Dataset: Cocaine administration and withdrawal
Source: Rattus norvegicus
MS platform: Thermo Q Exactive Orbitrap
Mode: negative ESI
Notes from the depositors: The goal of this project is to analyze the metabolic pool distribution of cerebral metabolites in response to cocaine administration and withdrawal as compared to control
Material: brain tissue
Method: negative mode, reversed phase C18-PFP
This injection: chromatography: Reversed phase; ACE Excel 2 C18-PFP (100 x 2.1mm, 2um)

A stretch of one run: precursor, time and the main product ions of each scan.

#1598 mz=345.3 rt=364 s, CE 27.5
313.3	100
314.2	19
331.2	5

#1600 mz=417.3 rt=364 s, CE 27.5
325.3	41
343.2	100

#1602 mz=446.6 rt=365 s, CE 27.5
191.0	9
192.0	2
295.2	5
313.3	100
314.3	23
315.3	5
331.3	3
415.3	31
416.3	11
417.4	3
427.4	13
428.4	5

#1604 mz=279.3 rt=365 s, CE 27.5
259.3	5
261.2	100
262.3	13

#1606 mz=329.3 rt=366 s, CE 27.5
231.2	7
251.2	2
285.3	100
286.4	7
311.3	13
312.3	3

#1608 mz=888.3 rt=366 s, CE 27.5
724.5	6
725.7	43
726.8	100
739.5	8
740.5	14
751.7	5
752.7	8
753.6	2
765.5	8
766.6	9
798.6	2
809.6	3
810.5	4
811.7	4
824.7	17
825.6	9
826.7	7
827.7	3
886.7	2

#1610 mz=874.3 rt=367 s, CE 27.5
712.7	10
724.7	5
725.7	34
726.7	100
727.6	2
737.6	2
741.6	47
742.7	28
751.9	6
752.7	13
753.6	6
796.7	4
797.6	4
810.7	4
811.6	7
812.5	4

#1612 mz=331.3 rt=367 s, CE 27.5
313.3	100
314.3	24
331.3	5

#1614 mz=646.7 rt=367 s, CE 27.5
235.1	2
237.3	7
261.3	5
263.1	24
264.3	4
347.4	13
348.4	3
349.5	5
363.4	3
364.5	40
365.4	61
366.4	19
367.4	16
368.4	2
388.3	2
390.4	100
391.5	35
392.5	25
393.5	6
406.4	19
407.4	6
408.5	6
598.7	23
599.7	7
613.8	7
614.7	39
615.9	38
616.7	81
617.7	39
627.6	70
628.7	46
629.6	15

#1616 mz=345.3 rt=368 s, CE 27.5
313.3	100
314.3	16
331.3	4

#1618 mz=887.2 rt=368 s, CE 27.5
724.6	100
725.6	21
738.8	12
739.6	6
750.6	10
751.7	4
764.6	5
765.6	17
766.6	3
807.9	3
809.7	9
810.7	4
823.6	14
824.6	25
825.7	7
826.8	8
871.3	2

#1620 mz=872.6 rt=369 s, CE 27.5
724.6	100
725.5	5
741.7	20
750.6	11
751.6	4
809.6	8

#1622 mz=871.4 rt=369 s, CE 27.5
436.4	4
590.1	2
723.7	14
724.6	100
737.5	3
739.8	2
750.5	12
751.6	3
768.6	3
796.0	4
797.6	8
799.4	3
807.6	3
808.4	7
809.6	19
810.5	11
811.3	3
812.0	8
813.1	3
823.8	2
824.5	17

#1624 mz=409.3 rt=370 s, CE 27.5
335.3	100
336.3	24
349.3	3
352.1	4
391.3	33
392.4	8

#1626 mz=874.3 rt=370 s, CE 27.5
712.7	5
724.8	5
725.7	36
726.6	100
741.7	39
742.7	22
751.7	3
752.7	16
753.5	4
796.6	4
797.6	3
810.7	2
811.7	5
812.5	2

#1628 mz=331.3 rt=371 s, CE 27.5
313.4	100
314.3	14
331.3	3

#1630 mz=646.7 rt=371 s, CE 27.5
235.3	3
237.1	6
261.2	5
263.2	20
264.2	4
347.4	10
348.6	5
349.5	4
364.4	38
365.4	55
366.4	21
367.4	12
388.4	2
390.4	100
391.4	31
392.4	22
393.5	5
406.5	23
407.4	4
408.4	4
598.7	15
599.8	5
613.8	5
614.8	32
615.9	31
616.7	79
617.7	34
627.5	65
628.6	38
629.6	12

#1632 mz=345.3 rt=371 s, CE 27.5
313.3	100
314.3	17
331.3	4

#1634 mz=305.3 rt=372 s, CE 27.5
191.2	2
207.2	3
219.3	2
233.1	2
261.2	100
262.3	12
277.1	9
285.2	7
286.3	9
287.4	43
288.4	9
303.3	9

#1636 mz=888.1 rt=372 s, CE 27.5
724.7	7
725.6	35
726.8	100
739.5	9
740.7	17
751.7	3
752.7	11
765.5	17
766.6	10
809.5	4
810.5	4
811.8	5
823.5	2
824.6	21
825.7	4
826.7	7
827.6	4

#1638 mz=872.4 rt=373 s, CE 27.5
724.6	100
725.7	2
741.7	3
750.6	14
809.6	7
824.7	2

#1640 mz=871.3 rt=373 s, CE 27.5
261.1	3
381.3	2
498.0	4
547.2	3
567.5	5
585.4	8
645.8	5
646.6	3
663.0	4
702.5	4
707.3	3
723.4	6
724.5	100
737.7	8
739.7	6
743.5	3
749.4	7
750.5	25
795.6	15
797.5	14
806.4	2
807.2	4
808.4	12
809.7	20
810.7	27
812.0	9
813.7	3
818.0	5
821.5	4
823.9	16
824.7	25
826.7	11
835.9	4
848.0	3
854.7	8
871.7	8

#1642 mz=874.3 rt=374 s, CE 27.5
712.6	4
724.8	5
725.8	22
726.6	100
727.8	2
741.7	29
742.6	14
752.7	16
753.6	5
796.6	3
797.5	3
811.8	6
812.7	3

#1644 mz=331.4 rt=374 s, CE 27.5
313.3	100
314.3	18
331.3	4

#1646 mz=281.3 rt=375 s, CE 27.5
83.2	6
97.0	5
112.9	4
135.1	3
179.9	3
237.1	8
246.3	4
248.2	3
261.3	3
262.3	13
263.3	100
264.1	26
281.3	93

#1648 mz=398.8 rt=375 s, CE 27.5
145.1	8
159.1	3
173.3	2
185.1	11
196.9	2
199.3	8
214.2	4
278.4	10
279.1	5
280.1	7
281.4	31
287.1	10
288.4	11
292.3	2
295.3	11
324.4	15
326.6	7
331.3	100
334.3	7
336.4	9
337.2	3
342.2	5
355.0	7
355.8	20
365.8	16
367.4	4
370.2	4
371.3	22
379.7	6
381.7	17
384.6	16
397.3	7

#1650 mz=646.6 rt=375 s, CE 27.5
237.2	8
261.1	5
263.2	23
264.3	6
298.3	3
347.3	14
348.4	3
349.4	2
364.3	39
365.4	64
366.4	23
367.4	12
389.6	6
390.4	100
391.4	32
392.5	21
393.6	6
406.5	21
407.6	6
408.4	2
598.6	18
599.7	6
613.9	6
614.6	33
615.8	29
616.7	97
617.7	38
627.6	53
628.6	27
629.7	13

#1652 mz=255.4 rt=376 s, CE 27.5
83.8	2
110.9	1
121.0	1
123.2	2
128.3	1
169.1	1
171.1	1
183.0	2
187.1	1
193.4	2
194.2	1
196.1	1
197.1	2
200.0	2
207.1	1
210.1	1
211.3	6
212.1	3
214.4	1
217.3	3
221.7	1
226.1	2
236.5	6
237.4	27
238.2	2
249.9	1
255.3	100

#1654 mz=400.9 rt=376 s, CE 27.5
294.8	86
295.9	4
400.9	100

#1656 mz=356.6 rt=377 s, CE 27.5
204.9	3
294.9	65
311.0	14
312.5	100
313.2	6
334.4	2
337.0	7
339.3	2
343.0	3

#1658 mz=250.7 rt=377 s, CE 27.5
94.1	2
161.0	3
177.9	3
179.1	7
189.0	24
205.2	10
206.1	17
206.7	100
207.3	6
209.2	2
220.3	11
233.2	6
234.9	5

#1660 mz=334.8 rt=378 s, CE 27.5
294.8	100
296.0	4

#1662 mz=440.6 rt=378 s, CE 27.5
334.9	10
378.3	3
378.9	11
396.0	3
396.9	5
400.8	100
431.0	3

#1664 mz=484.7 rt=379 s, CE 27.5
378.9	4
401.0	7
440.9	100
441.9	4
459.0	3
463.1	2

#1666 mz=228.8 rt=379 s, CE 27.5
138.1	2
166.8	3
184.8	36
188.9	100
189.8	3
211.0	5

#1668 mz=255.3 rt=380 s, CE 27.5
87.0	4
96.9	18
124.8	2
157.1	4
168.3	1
178.1	1
185.1	14
186.8	6
192.7	14
205.0	4
209.1	13
211.2	24
212.7	2
220.1	4
222.9	1
225.1	2
227.2	2
233.0	2
235.3	3
237.1	32
238.2	8
255.2	100

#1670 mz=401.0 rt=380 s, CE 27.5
295.0	84
296.0	3
357.0	2
378.0	4
382.9	2
387.0	3
400.9	100

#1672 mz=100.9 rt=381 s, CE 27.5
56.9	19
73.1	1
101.0	100

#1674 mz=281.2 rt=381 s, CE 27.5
83.0	5
97.0	6
137.2	3
176.1	2
194.1	9
194.7	2
197.4	3
206.1	2
213.2	8
220.7	2
235.2	7
236.1	11
236.9	100
238.1	13
240.9	11
248.9	11
254.5	3
259.1	4
261.2	5
262.1	32
263.1	52
264.3	11
268.7	13
271.6	2
281.4	11

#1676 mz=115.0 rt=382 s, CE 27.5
58.9	1
70.9	7
85.0	1
97.0	2
115.0	100
